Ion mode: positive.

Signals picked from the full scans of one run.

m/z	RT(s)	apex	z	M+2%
927.239	968	9.1e0	-	-
102.505	968	4.1e0	-	-
171.149	969	2.6e1	-	-
186.984	969	9.1e0	-	-
531.377	969	8.1e0	-	-
484.385	970	2.2e1	-	-
614.472	970	2.0e1	-	-
245.876	970	1.9e1	-	-
354.360	970	1.3e1	-	-
366.316	970	8.1e0	-	-
504.326	970	6.9e0	-	-
106.908	971	2.1e1	-	-
343.802	971	1.0e1	-	-
392.277	971	1.0e1	-	-
138.978	972	1.1e1	-	-
151.069	972	5.1e0	-	-
199.183	972	5.1e0	-	-
102.071	973	2.2e1	-	-
570.441	973	1.7e1	-	-
184.981	973	1.5e1	-	-
537.165	973	1.5e1	-	-
101.964	973	1.3e1	-	-
335.272	973	1.1e1	-	-
113.103	973	4.1e0	-	-
628.183	974	9.1e0	-	-
145.983	974	5.8e0	-	-
270.280	975	1.1e1	-	-
282.212	975	1.0e1	-	-
251.185	975	7.1e0	-	-
158.154	975	3.0e0	-	-
391.285	976	2.3e1	-	-
120.058	976	8.1e0	-	-
100.958	976	6.1e0	-	-
171.098	977	8.1e0	-	-
528.402	977	6.1e0	-	-
539.149	977	3.0e0	-	-
135.927	977	3.0e0	-	-
112.014	978	1.2e1	-	-
399.303	978	6.1e0	-	-
353.296	978	5.1e0	-	-
537.159	980	1.6e1	-	-
452.381	980	9.1e0	-	-
291.254	980	9.1e0	-	-
153.128	980	7.1e0	-	-
174.122	980	6.1e0	-	-
122.096	980	5.1e0	-	-
102.009	980	4.1e0	-	-
106.906	981	2.1e1	-	-
396.327	981	1.0e1	-	-
279.154	981	8.1e0	-	-
223.062	981	6.1e0	-	-
112.082	981	4.1e0	-	-
372.320	981	3.0e0	-	-
108.908	982	2.0e1	-	-
146.983	982	1.4e1	-	-
211.164	982	3.0e0	-	-
519.142	983	2.0e0	-	-
136.020	984	1.7e1	-	-
101.968	984	1.2e1	-	-
179.064	984	6.1e0	-	-
117.063	984	4.1e0	-	-
143.958	985	3.1e1	-	-
245.877	985	1.6e1	-	-
140.994	985	1.2e1	-	-
135.927	985	3.0e0	-	-
271.274	986	1.4e1	-	-
138.978	986	1.1e1	-	-
145.955	986	9.1e0	-	-
538.145	986	7.1e0	-	-
242.288	986	7.1e0	-	-
572.430	986	7.1e0	-	-
454.360	986	5.1e0	-	-
115.963	987	1.7e1	-	-
103.083	987	1.3e1	-	-
206.061	987	7.1e0	-	-
120.053	987	6.1e0	-	-
523.843	987	3.0e0	-	-
140.144	988	3.0e0	-	-
391.276	989	1.7e1	-	-
124.083	989	8.1e0	-	-
425.369	989	4.1e0	-	-
136.062	989	3.0e0	-	-
102.073	990	2.6e1	-	-
105.953	990	1.1e1	-	-
177.049	990	3.0e0	-	-
441.359	990	3.0e0	-	-
108.905	991	2.5e1	-	-
101.508	991	8.1e0	-	-
102.128	992	2.1e1	-	-
177.069	992	3.0e0	-	-
142.096	993	2.1e1	-	-
205.093	993	4.1e0	-	-
117.961	993	4.1e0	-	-
234.957	994	4.1e0	-	-
103.956	995	2.3e1	-	-
100.077	995	8.8e0	-	-
244.878	995	4.1e0	-	-
199.177	996	5.1e0	-	-
184.985	997	1.0e1	-	-
170.092	998	1.8e1	-	-
